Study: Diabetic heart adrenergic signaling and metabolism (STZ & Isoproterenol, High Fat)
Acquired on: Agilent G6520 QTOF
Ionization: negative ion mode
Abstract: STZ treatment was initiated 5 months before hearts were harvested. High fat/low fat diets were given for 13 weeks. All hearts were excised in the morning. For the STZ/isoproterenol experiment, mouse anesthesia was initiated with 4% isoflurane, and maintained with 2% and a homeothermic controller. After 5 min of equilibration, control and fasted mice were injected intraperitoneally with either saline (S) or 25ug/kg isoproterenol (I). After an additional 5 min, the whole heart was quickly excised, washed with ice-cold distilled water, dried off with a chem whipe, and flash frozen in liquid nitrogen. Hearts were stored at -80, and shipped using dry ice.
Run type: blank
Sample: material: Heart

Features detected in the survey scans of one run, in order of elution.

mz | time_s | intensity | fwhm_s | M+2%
835.839 | 412 | 1.3e3 | 16 | -
603.990 | 413 | 3.2e3 | 27 | -
926.886 | 413 | 2.9e3 | 8 | -
705.879 | 413 | 2.0e3 | 25 | -
671.882 | 413 | 1.6e3 | 15 | -
624.884 | 413 | 1.3e3 | 8 | -
860.897 | 414 | 2.2e3 | 8 | -
874.809 | 414 | 2.2e3 | 34 | -
600.937 | 414 | 1.9e3 | 76 | -
1001.863 | 414 | 1.9e3 | 20 | -
1003.803 | 414 | 1.6e3 | 31 | -
746.862 | 414 | 1.5e3 | 16 | -
600.212 | 414 | 1.4e3 | 15 | -
580.033 | 414 | 1.4e3 | 15 | -
857.832 | 414 | 1.4e3 | 11 | -
850.837 | 415 | 3.7e3 | 71 | -
627.945 | 415 | 3.0e3 | 19 | -
1080.774 | 415 | 2.0e3 | 15 | -
630.907 | 415 | 1.9e3 | 29 | -
678.863 | 415 | 1.8e3 | 41 | -
839.853 | 415 | 1.8e3 | 12 | -
675.878 | 415 | 1.6e3 | 26 | -
782.859 | 415 | 1.5e3 | 14 | -
866.818 | 415 | 1.5e3 | 9 | -
830.854 | 415 | 1.4e3 | 10 | -
580.882 | 416 | 4.6e3 | 83 | -
681.926 | 416 | 3.1e3 | 9 | -
330.977 | 416 | 2.5e3 | 83 | -
712.890 | 416 | 2.0e3 | 21 | -
740.882 | 416 | 1.7e3 | 10 | -
769.858 | 416 | 1.6e3 | 12 | -
1004.546 | 416 | 1.6e3 | 22 | -
127.040 | 416 | 1.5e3 | 14 | -
1010.780 | 416 | 1.4e3 | 6 | -
870.833 | 416 | 1.4e3 | 12 | -
773.891 | 416 | 1.4e3 | 26 | -
879.862 | 416 | 1.4e3 | 6 | -
99.000 | 417 | 4.6e3 | 123 | -
778.936 | 417 | 4.2e3 | 15 | -
940.771 | 417 | 1.9e3 | 37 | -
900.833 | 417 | 1.8e3 | 14 | -
1022.769 | 417 | 1.7e3 | 24 | -
628.825 | 417 | 1.5e3 | 5 | -
725.983 | 417 | 1.5e3 | 11 | -
876.837 | 417 | 1.5e3 | 10 | -
287.964 | 417 | 1.4e3 | 9 | -
1072.810 | 417 | 1.4e3 | 4 | -
651.905 | 418 | 2.7e3 | 33 | -
866.561 | 418 | 2.4e3 | 53 | -
369.966 | 418 | 2.3e3 | 42 | -
705.889 | 418 | 2.3e3 | 24 | -
803.894 | 418 | 2.2e3 | 11 | -
828.840 | 418 | 1.9e3 | 10 | -
736.868 | 418 | 1.8e3 | 33 | -
760.859 | 418 | 1.7e3 | 29 | -
706.605 | 418 | 1.6e3 | 57 | -
945.805 | 418 | 1.6e3 | 17 | -
859.837 | 418 | 1.5e3 | 20 | -
396.955 | 418 | 1.5e3 | 48 | -
929.828 | 418 | 1.4e3 | 9 | -
586.920 | 418 | 1.4e3 | 9 | -
1057.771 | 418 | 1.4e3 | 14 | -
922.797 | 418 | 1.3e3 | 15 | -
916.802 | 419 | 2.7e3 | 37 | -
909.867 | 419 | 2.1e3 | 14 | -
697.945 | 419 | 2.1e3 | 12 | -
923.549 | 419 | 1.7e3 | 31 | -
618.916 | 419 | 1.7e3 | 14 | -
256.224 | 419 | 1.7e3 | 11 | -
921.831 | 419 | 1.6e3 | 26 | -
1138.778 | 419 | 1.5e3 | 15 | -
314.954 | 419 | 1.4e3 | 28 | -
599.929 | 420 | 3.0e3 | 54 | -
1062.767 | 420 | 1.7e3 | 9 | -
1039.782 | 420 | 1.5e3 | 9 | -
1027.791 | 420 | 1.5e3 | 22 | -
924.815 | 420 | 1.4e3 | 28 | -
1030.769 | 420 | 1.4e3 | 14 | -
1068.765 | 420 | 1.4e3 | 11 | -
572.903 | 420 | 1.3e3 | 10 | -
823.879 | 420 | 1.3e3 | 5 | -
728.851 | 421 | 5.3e3 | 68 | -
932.837 | 421 | 3.3e3 | 22 | -
692.902 | 421 | 2.2e3 | 12 | -
557.931 | 421 | 2.1e3 | 17 | -
741.883 | 421 | 1.8e3 | 14 | -
734.853 | 421 | 1.6e3 | 13 | -
934.798 | 421 | 1.6e3 | 22 | -
841.910 | 421 | 1.6e3 | 13 | -
1120.772 | 421 | 1.6e3 | 17 | -
867.562 | 421 | 1.4e3 | 27 | -
941.808 | 421 | 1.4e3 | 15 | -
888.845 | 421 | 1.4e3 | 12 | -
1046.741 | 421 | 1.4e3 | 13 | -
1133.738 | 421 | 1.4e3 | 20 | -
855.882 | 421 | 1.4e3 | 16 | -
698.529 | 422 | 3.5e3 | 42 | -
763.908 | 422 | 2.6e3 | 14 | -
733.893 | 422 | 2.5e3 | 24 | -
683.883 | 422 | 1.9e3 | 30 | -
753.866 | 422 | 1.8e3 | 37 | -
616.874 | 422 | 1.8e3 | 20 | -
842.838 | 422 | 1.7e3 | 14 | -
885.889 | 422 | 1.6e3 | 14 | -
948.803 | 422 | 1.4e3 | 21 | -
569.907 | 422 | 1.4e3 | 8 | -
126.993 | 423 | 5.2e3 | 66 | -
778.944 | 423 | 4.9e3 | 14 | -
768.841 | 423 | 4.0e3 | 73 | -
657.957 | 423 | 2.9e3 | 20 | -
406.141 | 423 | 2.7e3 | 83 | -
1038.792 | 423 | 2.2e3 | 33 | -
1008.865 | 423 | 2.0e3 | 27 | -
224.012 | 423 | 1.9e3 | 66 | -
858.783 | 423 | 1.8e3 | 30 | -
991.867 | 423 | 1.7e3 | 23 | -
1004.752 | 423 | 1.6e3 | 5 | -
898.804 | 423 | 1.5e3 | 10 | -
953.809 | 423 | 1.4e3 | 15 | -
908.869 | 424 | 5.3e3 | 70 | -
810.847 | 424 | 5.2e3 | 64 | -
346.004 | 424 | 4.0e3 | 129 | -
998.791 | 424 | 2.8e3 | 32 | -
517.934 | 424 | 2.4e3 | 83 | -
1056.806 | 424 | 2.3e3 | 20 | -
736.505 | 424 | 2.3e3 | 42 | -
794.873 | 424 | 1.9e3 | 25 | -
893.830 | 424 | 1.9e3 | 28 | -
1048.832 | 424 | 1.5e3 | 13 | -
1062.749 | 424 | 1.5e3 | 25 | -
1010.792 | 424 | 1.4e3 | 14 | -
596.864 | 424 | 1.3e3 | 46 | -
775.864 | 424 | 1.3e3 | 7 | -
892.840 | 425 | 4.7e3 | 43 | -
834.810 | 425 | 2.6e3 | 58 | -
271.085 | 425 | 1.9e3 | 63 | -
757.862 | 425 | 1.8e3 | 14 | -
724.877 | 425 | 1.8e3 | 28 | -
765.866 | 425 | 1.8e3 | 17 | -
699.530 | 425 | 1.8e3 | 7 | -
389.010 | 425 | 1.7e3 | 49 | -
741.895 | 425 | 1.7e3 | 12 | -
912.832 | 425 | 1.6e3 | 6 | -
1040.758 | 425 | 1.6e3 | 14 | -
1096.806 | 425 | 1.5e3 | 11 | -
779.918 | 425 | 1.5e3 | 18 | -
830.841 | 425 | 1.4e3 | 6 | -
820.921 | 426 | 3.8e3 | 22 | -
974.828 | 426 | 3.6e3 | 33 | -
990.855 | 426 | 2.9e3 | 28 | -
933.825 | 426 | 2.0e3 | 22 | -
739.932 | 426 | 1.9e3 | 11 | -
897.857 | 426 | 1.9e3 | 25 | -
886.840 | 426 | 1.8e3 | 7 | -
688.884 | 426 | 1.8e3 | 7 | -
818.846 | 426 | 1.8e3 | 27 | -
772.882 | 426 | 1.7e3 | 19 | -
910.810 | 426 | 1.7e3 | 20 | -
1068.764 | 426 | 1.6e3 | 13 | -
976.782 | 426 | 1.5e3 | 26 | -
769.849 | 426 | 1.5e3 | 20 | -
912.815 | 426 | 1.4e3 | 6 | -
852.835 | 426 | 1.4e3 | 9 | -
681.918 | 427 | 3.0e3 | 23 | -
1014.818 | 427 | 2.5e3 | 38 | -
627.927 | 427 | 2.4e3 | 9 | -
608.964 | 427 | 2.4e3 | 5 | -
705.882 | 427 | 2.2e3 | 9 | -
659.903 | 427 | 2.1e3 | 26 | -
608.881 | 427 | 1.8e3 | 5 | -
1015.796 | 427 | 1.6e3 | 10 | -
999.827 | 427 | 1.5e3 | 11 | -
314.955 | 427 | 1.5e3 | 9 | -
1138.779 | 427 | 1.4e3 | 4 | -
1092.742 | 427 | 1.4e3 | 17 | -
983.956 | 427 | 1.4e3 | 7 | -
618.897 | 427 | 1.4e3 | 22 | -
734.506 | 428 | 4.9e3 | 55 | -
557.935 | 428 | 2.3e3 | 44 | -
176.034 | 428 | 2.3e3 | 27 | -
668.915 | 428 | 2.0e3 | 10 | -
845.884 | 428 | 2.0e3 | 25 | -
839.841 | 428 | 1.9e3 | 9 | -
942.845 | 428 | 1.9e3 | 18 | -
816.822 | 428 | 1.7e3 | 11 | -
843.544 | 428 | 1.7e3 | 17 | -
1121.756 | 428 | 1.5e3 | 15 | -
1074.775 | 428 | 1.4e3 | 8 | -
475.948 | 428 | 1.4e3 | 30 | -
1034.760 | 428 | 1.4e3 | 21 | -
721.906 | 429 | 3.4e3 | 45 | -
798.865 | 429 | 2.3e3 | 34 | -
787.872 | 429 | 2.2e3 | 39 | -
828.827 | 429 | 1.9e3 | 7 | -
851.832 | 429 | 1.9e3 | 18 | -
712.880 | 429 | 1.9e3 | 14 | -
878.882 | 429 | 1.8e3 | 13 | -
962.819 | 429 | 1.6e3 | 20 | -
884.907 | 430 | 5.1e3 | 27 | -
966.888 | 430 | 2.9e3 | 42 | -
